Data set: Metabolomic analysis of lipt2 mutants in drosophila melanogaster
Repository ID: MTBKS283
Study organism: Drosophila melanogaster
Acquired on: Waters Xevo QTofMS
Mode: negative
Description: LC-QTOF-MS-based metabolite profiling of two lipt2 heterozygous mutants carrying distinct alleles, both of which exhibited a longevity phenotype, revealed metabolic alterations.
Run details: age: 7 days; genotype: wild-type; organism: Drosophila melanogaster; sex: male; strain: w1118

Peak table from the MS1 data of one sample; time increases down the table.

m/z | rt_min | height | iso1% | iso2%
282.249 | 15.43 | 6.3e0 | - | -
114.057 | 15.45 | 6.1e0 | - | -
330.279 | 15.45 | 2.0e0 | - | -
253.217 | 15.46 | 3.0e0 | - | -
128.316 | 15.46 | 2.0e0 | - | -
311.298 | 15.47 | 6.1e0 | - | -
104.952 | 15.47 | 2.0e0 | - | -
285.274 | 15.48 | 7.1e0 | - | -
60.017 | 15.48 | 6.1e0 | - | -
110.978 | 15.48 | 4.1e0 | - | -
236.084 | 15.48 | 2.0e0 | - | -
104.957 | 15.50 | 3.0e0 | - | -
82.948 | 15.50 | 2.0e0 | - | -
126.940 | 15.52 | 6.1e0 | - | -
105.015 | 15.52 | 6.0e0 | - | -
113.985 | 15.53 | 1.0e1 | - | -
128.461 | 15.53 | 4.3e0 | - | -
895.572 | 15.54 | 8.1e0 | - | -
212.983 | 15.55 | 7.1e0 | - | -
807.488 | 15.56 | 1.2e1 | - | -
75.006 | 15.56 | 7.1e0 | - | -
403.272 | 15.57 | 8.1e0 | - | -
111.028 | 15.57 | 5.1e0 | - | -
197.003 | 15.59 | 1.6e1 | - | -
91.004 | 15.59 | 1.4e1 | - | -
750.533 | 15.59 | 1.2e1 | - | -
125.042 | 15.59 | 1.1e1 | - | -
351.239 | 15.59 | 7.1e0 | - | -
97.010 | 15.59 | 3.0e0 | - | -
98.939 | 15.60 | 1.5e1 | - | -
309.017 | 15.60 | 7.1e0 | - | -
129.050 | 15.60 | 5.1e0 | - | -
685.535 | 15.61 | 1.5e1 | - | -
493.365 | 15.61 | 1.0e1 | - | -
129.006 | 15.61 | 9.4e0 | - | -
351.255 | 15.61 | 6.9e0 | - | -
307.229 | 15.61 | 4.1e0 | - | -
349.245 | 15.61 | 2.0e0 | - | -
194.992 | 15.62 | 7.1e0 | - | -
191.080 | 15.62 | 3.0e0 | - | -
131.030 | 15.63 | 5.1e0 | - | -
103.038 | 15.64 | 3.0e0 | - | -
572.468 | 15.66 | 1.2e1 | - | -
938.540 | 15.66 | 7.1e0 | - | -
171.138 | 15.66 | 3.0e0 | - | -
479.359 | 15.68 | 7.2e0 | - | -
885.580 | 15.68 | 7.1e0 | - | -
60.016 | 15.68 | 5.1e0 | - | -
102.954 | 15.69 | 1.0e1 | - | -
773.547 | 15.69 | 8.1e0 | - | -
712.509 | 15.69 | 7.1e0 | - | -
116.972 | 15.69 | 3.3e0 | - | -
156.108 | 15.69 | 3.0e0 | - | -
113.991 | 15.70 | 8.1e0 | - | -
898.576 | 15.70 | 8.1e0 | - | -
253.227 | 15.70 | 4.1e0 | - | -
87.046 | 15.70 | 3.0e0 | - | -
493.325 | 15.73 | 4.1e0 | - | -
257.238 | 15.73 | 3.0e0 | - | -
113.984 | 15.74 | 1.2e1 | - | -
105.020 | 15.74 | 7.7e0 | - | -
610.465 | 15.74 | 7.1e0 | - | -
182.991 | 15.74 | 7.1e0 | - | -
896.565 | 15.75 | 1.5e1 | 73 | -
876.517 | 15.76 | 1.1e1 | - | -
301.244 | 15.76 | 6.7e0 | - | -
465.355 | 15.77 | 1.3e1 | - | -
209.003 | 15.77 | 1.0e1 | - | -
82.946 | 15.77 | 6.1e0 | - | -
121.034 | 15.77 | 6.1e0 | - | -
623.482 | 15.78 | 6.1e0 | - | -
131.070 | 15.78 | 5.1e0 | - | -
129.051 | 15.78 | 4.1e0 | - | -
726.524 | 15.80 | 8.7e0 | - | -
412.965 | 15.81 | 6.1e0 | - | -
128.382 | 15.81 | 3.0e0 | - | -
124.038 | 15.81 | 2.0e0 | - | -
635.499 | 15.82 | 1.1e1 | - | -
257.231 | 15.82 | 5.2e0 | - | -
75.004 | 15.82 | 4.4e0 | - | -
316.950 | 15.83 | 1.4e1 | - | -
800.573 | 15.83 | 1.2e1 | - | -
168.989 | 15.83 | 1.0e1 | - | -
466.349 | 15.83 | 6.1e0 | - | -
173.084 | 15.83 | 3.0e0 | - | -
234.981 | 15.84 | 1.3e1 | - | -
351.248 | 15.84 | 1.2e1 | - | -
262.980 | 15.84 | 1.2e1 | - | -
667.476 | 15.84 | 1.1e1 | - | -
105.016 | 15.85 | 1.1e1 | - | -
227.203 | 15.85 | 9.6e0 | - | -
687.537 | 15.85 | 9.1e0 | - | -
738.506 | 15.85 | 5.1e0 | - | -
309.016 | 15.87 | 1.1e1 | - | -
800.587 | 15.87 | 9.1e0 | - | -
207.044 | 15.87 | 5.1e0 | - | -
465.343 | 15.88 | 1.5e1 | - | -
301.244 | 15.88 | 8.1e0 | - | -
302.969 | 15.88 | 8.1e0 | - | -
307.225 | 15.88 | 6.1e0 | - | -
181.074 | 15.88 | 4.3e0 | - | -
295.235 | 15.88 | 2.0e0 | - | -
166.995 | 15.89 | 8.1e0 | - | -
135.048 | 15.89 | 5.1e0 | - | -
451.337 | 15.90 | 1.0e1 | - | -
84.987 | 15.90 | 6.1e0 | - | -
662.515 | 15.90 | 5.1e0 | - | -
126.933 | 15.91 | 6.1e0 | - | -
96.964 | 15.91 | 4.1e0 | - | -
98.939 | 15.92 | 1.4e1 | - | -
506.334 | 15.92 | 1.0e1 | - | -
852.508 | 15.92 | 8.1e0 | - | -
493.366 | 15.92 | 7.1e0 | - | -
115.073 | 15.92 | 6.5e0 | - | -
85.028 | 15.95 | 5.1e0 | - | -
114.465 | 15.95 | 3.0e0 | - | -
287.099 | 15.95 | 2.0e0 | - | -
144.932 | 15.95 | 2.0e0 | - | -
307.020 | 15.96 | 1.1e1 | - | -
179.057 | 15.96 | 5.1e0 | - | -
61.992 | 15.96 | 3.0e0 | - | -
712.545 | 15.97 | 1.1e1 | - | -
84.990 | 15.97 | 6.1e0 | - | -
227.198 | 15.98 | 1.3e1 | - | -
267.166 | 15.98 | 5.1e0 | - | -
101.027 | 15.98 | 3.0e0 | - | -
698.517 | 15.99 | 7.1e0 | - | -
87.039 | 15.99 | 3.0e0 | - | -
180.976 | 16.01 | 1.3e1 | - | -
309.023 | 16.01 | 1.1e1 | - | -
129.001 | 16.01 | 6.1e0 | - | -
740.504 | 16.02 | 1.1e1 | - | -
228.212 | 16.02 | 2.0e0 | - | -
98.943 | 16.03 | 1.2e1 | - | -
168.986 | 16.03 | 1.0e1 | - | -
878.521 | 16.03 | 7.1e0 | - | -
713.540 | 16.03 | 7.1e0 | - | -
181.073 | 16.03 | 3.0e0 | - | -
727.560 | 16.04 | 9.1e0 | - | -
121.029 | 16.04 | 7.5e0 | - | -
249.971 | 16.04 | 3.0e0 | - | -
114.991 | 16.05 | 8.1e0 | - | -
253.216 | 16.05 | 7.1e0 | - | -
101.059 | 16.05 | 4.2e0 | - | -
115.918 | 16.05 | 4.1e0 | - | -
123.015 | 16.05 | 4.1e0 | - | -
480.945 | 16.05 | 3.0e0 | - | -
102.956 | 16.06 | 1.4e1 | - | -
84.991 | 16.06 | 1.2e1 | - | -
126.935 | 16.06 | 9.1e0 | - | -
60.016 | 16.06 | 8.1e0 | - | -
87.009 | 16.06 | 2.0e0 | - | -
302.973 | 16.09 | 1.1e1 | - | -
311.298 | 16.09 | 8.1e0 | - | -
114.054 | 16.09 | 7.0e0 | - | -
725.554 | 16.09 | 6.7e0 | - | -
60.021 | 16.09 | 6.1e0 | - | -
84.949 | 16.09 | 3.0e0 | - | -
349.233 | 16.09 | 3.0e0 | - | -
129.094 | 16.10 | 4.3e0 | - | -
110.977 | 16.10 | 4.1e0 | - | -
715.527 | 16.10 | 4.1e0 | - | -
115.075 | 16.11 | 7.4e0 | - | -
519.340 | 16.11 | 3.0e0 | - | -
265.004 | 16.11 | 2.0e0 | - | -
200.864 | 16.12 | 1.1e1 | - | -
329.272 | 16.12 | 1.0e1 | - | -
117.049 | 16.12 | 5.1e0 | - | -
142.387 | 16.12 | 4.1e0 | - | -
200.171 | 16.13 | 1.1e1 | - | -
344.973 | 16.13 | 1.0e1 | - | -
114.731 | 16.13 | 3.0e0 | - | -
940.636 | 16.13 | 2.0e0 | - | -
282.871 | 16.13 | 2.0e0 | - | -
307.015 | 16.15 | 1.1e1 | - | -
818.580 | 16.15 | 5.1e0 | - | -
269.254 | 16.16 | 7.1e0 | - | -
487.247 | 16.16 | 3.0e0 | - | -
90.027 | 16.16 | 2.0e0 | - | -
198.932 | 16.17 | 4.3e0 | - | -
302.969 | 16.18 | 1.2e1 | - | -
664.545 | 16.18 | 5.1e0 | - | -
398.973 | 16.18 | 4.1e0 | - | -
200.855 | 16.19 | 1.3e1 | - | -
742.536 | 16.19 | 1.0e1 | - | -
339.237 | 16.19 | 9.1e0 | - | -
166.989 | 16.19 | 8.1e0 | - | -
506.921 | 16.19 | 7.1e0 | - | -
82.949 | 16.19 | 5.5e0 | - | -
702.551 | 16.20 | 8.1e0 | - | -
110.983 | 16.20 | 5.1e0 | - | -
109.004 | 16.20 | 2.0e0 | - | -
725.563 | 16.22 | 1.4e1 | - | -
103.044 | 16.22 | 4.1e0 | - | -
505.327 | 16.23 | 1.5e1 | - | -
114.059 | 16.23 | 5.0e0 | - | -
84.987 | 16.24 | 8.1e0 | - | -
134.049 | 16.24 | 6.1e0 | - | -
370.965 | 16.25 | 1.0e1 | - | -
305.023 | 16.25 | 8.1e0 | - | -
